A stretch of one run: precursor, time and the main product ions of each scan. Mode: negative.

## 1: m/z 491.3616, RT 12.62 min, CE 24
Abundant [over 30%]: 92.075, 331.269, 61.987, 317.796, 83.959, 64.062

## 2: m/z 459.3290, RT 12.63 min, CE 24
Abundant [over 30%]: 459.328
Less abundant [5 to 30%]: 51.037, 92.073
Low abundance [up to 5%]: 61.987, 146.965, 353.891, 112.985, 190.156, 161.192, 50.906, 222.066, 90.033, 51.035

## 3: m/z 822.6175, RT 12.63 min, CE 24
Abundant [over 30%]: 61.987
Less abundant [5 to 30%]: 92.076
Low abundance [up to 5%]: 464.544, 349.943, 163.131, 324.810, 67.976, 112.040, 66.965

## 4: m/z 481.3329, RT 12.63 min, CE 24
Abundant [over 30%]: 146.966, 61.987, 311.172, 444.020, 101.879, 136.006, 119.051, 83.089

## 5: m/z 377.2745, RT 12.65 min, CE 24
Abundant [over 30%]: 92.073, 146.965, 276.925, 105.109, 55.898

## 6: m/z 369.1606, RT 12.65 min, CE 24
Abundant [over 30%]: 61.987, 311.170, 92.075, 180.013
Less abundant [5 to 30%]: 190.100, 321.984, 85.038, 149.168, 53.947, 134.174

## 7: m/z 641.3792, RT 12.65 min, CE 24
Abundant [over 30%]: 463.273, 505.321, 464.276, 595.367, 92.073, 277.252

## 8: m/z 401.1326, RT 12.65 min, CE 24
Abundant [over 30%]: 269.035
Less abundant [5 to 30%]: 251.274, 61.987, 270.035, 92.076, 135.870, 360.423, 371.001, 146.966

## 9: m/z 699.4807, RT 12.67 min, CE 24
Abundant [over 30%]: 61.987, 699.479
Less abundant [5 to 30%]: 92.075, 690.715, 289.814

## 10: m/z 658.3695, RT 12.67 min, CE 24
Abundant [over 30%]: 61.987
Less abundant [5 to 30%]: 92.074, 506.601, 571.142, 232.734, 372.816, 504.454, 171.114, 367.735, 490.781, 63.997, 355.825, 272.064, 151.165, 192.988

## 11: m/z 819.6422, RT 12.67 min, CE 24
Abundant [over 30%]: 627.523, 628.524, 759.613
Less abundant [5 to 30%]: 281.249, 760.619, 135.949, 295.169, 487.954, 97.024, 234.979, 291.011, 61.987

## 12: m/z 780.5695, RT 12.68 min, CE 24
Abundant [over 30%]: 61.987
Less abundant [5 to 30%]: 92.077, 92.072, 271.213, 494.511, 294.785, 67.022

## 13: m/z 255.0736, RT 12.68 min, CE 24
Abundant [over 30%]: 253.217

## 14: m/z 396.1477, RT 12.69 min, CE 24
Abundant [over 30%]: 311.169, 312.174
Less abundant [5 to 30%]: 61.987, 339.198, 382.469, 143.928

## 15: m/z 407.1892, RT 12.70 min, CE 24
Abundant [over 30%]: 339.201, 325.186
Less abundant [5 to 30%]: 340.205, 92.073, 326.188, 250.720, 206.061, 146.965, 278.248, 61.987, 92.078

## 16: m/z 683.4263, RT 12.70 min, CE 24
Abundant [over 30%]: 505.327, 506.323
Less abundant [5 to 30%]: 92.075, 404.875, 156.196, 489.186, 169.001, 127.156, 83.024, 58.916

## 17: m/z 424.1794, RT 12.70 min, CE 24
Abundant [over 30%]: 339.201
Less abundant [5 to 30%]: 61.987, 340.203, 92.077, 92.072, 419.168, 296.355, 343.875, 263.131, 142.871, 156.804, 53.990, 63.028

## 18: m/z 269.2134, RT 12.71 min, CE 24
Abundant [over 30%]: 269.213, 59.012
Less abundant [5 to 30%]: 237.872, 267.233, 236.097, 209.069, 210.263, 192.050, 165.083, 131.075, 61.987

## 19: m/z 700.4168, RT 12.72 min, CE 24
Abundant [over 30%]: 61.987
Less abundant [5 to 30%]: 92.073, 622.889, 356.704, 486.173, 91.922, 67.914
Low abundance [up to 5%]: 51.051, 54.980

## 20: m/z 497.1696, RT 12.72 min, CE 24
Abundant [over 30%]: 497.168
Less abundant [5 to 30%]: 146.965, 171.983, 61.987, 172.992, 88.071

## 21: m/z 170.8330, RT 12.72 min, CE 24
Abundant [over 30%]: 170.833, 168.836
Less abundant [5 to 30%]: 125.891, 61.987, 59.012, 127.112, 168.989, 92.075, 89.024
Low abundance [up to 5%]: 169.086

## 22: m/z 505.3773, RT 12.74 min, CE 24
Abundant [over 30%]: 59.013
Less abundant [5 to 30%]: 459.329, 445.354
Low abundance [up to 5%]: 460.332, 446.356

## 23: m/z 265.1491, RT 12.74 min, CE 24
Abundant [over 30%]: 265.149
Less abundant [5 to 30%]: 61.987, 96.959, 92.075, 73.999, 105.939

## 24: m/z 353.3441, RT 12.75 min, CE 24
Abundant [over 30%]: 353.344, 92.073
Less abundant [5 to 30%]: 283.266, 61.987, 174.874, 59.953

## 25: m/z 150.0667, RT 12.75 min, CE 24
Abundant [over 30%]: 65.013, 83.024, 92.024, 65.997, 61.987, 63.991, 150.066, 108.899, 91.930, 133.076
Less abundant [5 to 30%]: 136.016, 114.978, 74.931, 90.922, 111.955

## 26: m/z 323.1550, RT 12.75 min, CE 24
Abundant [over 30%]: 323.158, 255.233, 191.056
Less abundant [5 to 30%]: 61.987, 274.161, 151.901, 92.120, 64.897, 59.071

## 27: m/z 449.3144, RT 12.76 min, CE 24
Abundant [over 30%]: 411.188, 321.866, 88.110, 61.987, 169.061, 430.923, 203.812, 57.963

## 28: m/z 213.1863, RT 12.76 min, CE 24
Abundant [over 30%]: 213.186, 61.987
Less abundant [5 to 30%]: 168.989, 180.033, 167.872, 197.992, 92.076, 59.012, 83.024, 180.859, 124.957, 129.904, 92.942

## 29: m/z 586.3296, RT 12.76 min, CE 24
Abundant [over 30%]: 61.987
Less abundant [5 to 30%]: 255.234, 92.074, 119.842, 200.775, 146.966, 80.889, 51.964

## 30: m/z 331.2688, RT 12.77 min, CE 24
Abundant [over 30%]: 331.268, 112.984, 61.987, 194.987, 319.207, 143.010

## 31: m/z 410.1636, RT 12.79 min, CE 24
Abundant [over 30%]: 325.185
Less abundant [5 to 30%]: 326.188, 92.073, 61.987

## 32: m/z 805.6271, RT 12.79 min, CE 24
Abundant [over 30%]: 627.521, 628.525, 759.620
Less abundant [5 to 30%]: 240.281, 281.248, 83.024, 508.349, 252.798, 399.438, 245.780, 320.020, 107.098

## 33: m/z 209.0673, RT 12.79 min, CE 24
Abundant [over 30%]: 209.067, 119.962, 61.987, 207.012, 191.056, 76.969, 107.925
Less abundant [5 to 30%]: 117.946, 90.922, 162.934, 163.952, 164.895, 160.939, 127.001

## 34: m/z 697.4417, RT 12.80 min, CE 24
Abundant [over 30%]: 505.321, 506.324
Less abundant [5 to 30%]: 626.236, 92.073, 609.612, 221.118, 158.077

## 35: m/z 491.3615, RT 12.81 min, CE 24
Abundant [over 30%]: 241.455, 169.477, 274.730, 170.351, 192.553, 132.346, 50.009

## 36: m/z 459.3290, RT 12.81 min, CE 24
Abundant [over 30%]: 459.329
Less abundant [5 to 30%]: 92.075, 51.037
Low abundance [up to 5%]: 61.987, 339.199, 72.966, 146.966, 214.066

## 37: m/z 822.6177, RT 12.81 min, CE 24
Abundant [over 30%]: 61.987
Low abundance [up to 5%]: 705.472, 629.532, 307.887, 467.032, 92.072, 340.859, 441.879, 515.607, 162.037, 92.077, 114.110

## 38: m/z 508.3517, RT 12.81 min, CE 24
Abundant [over 30%]: 61.987, 59.013
Less abundant [5 to 30%]: 92.075, 192.121, 442.037, 146.964, 327.231, 296.924, 60.016, 64.894, 215.025, 67.971

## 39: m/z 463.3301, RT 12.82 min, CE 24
Abundant [over 30%]: 59.013, 61.987
Less abundant [5 to 30%]: 311.172, 92.075, 426.444, 400.203, 271.057

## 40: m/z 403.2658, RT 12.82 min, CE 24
Abundant [over 30%]: 403.264, 61.987
Less abundant [5 to 30%]: 269.036, 92.077, 92.072, 146.966, 398.189, 96.877, 103.007

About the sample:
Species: Homo sapiens
MS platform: Thermo Q Exactive Orbitrap
Preparation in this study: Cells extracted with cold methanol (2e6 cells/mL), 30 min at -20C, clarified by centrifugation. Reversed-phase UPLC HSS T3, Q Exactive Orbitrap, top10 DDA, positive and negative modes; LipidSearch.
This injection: genotype: IFITM3 overexpression; strain: K562; material: cultured cells; chromatography: Reversed phase; ACQUITY UPLC HSS T3 (150 x 2.1mm,1.8um); group: K562 Oe-IFITM3
Data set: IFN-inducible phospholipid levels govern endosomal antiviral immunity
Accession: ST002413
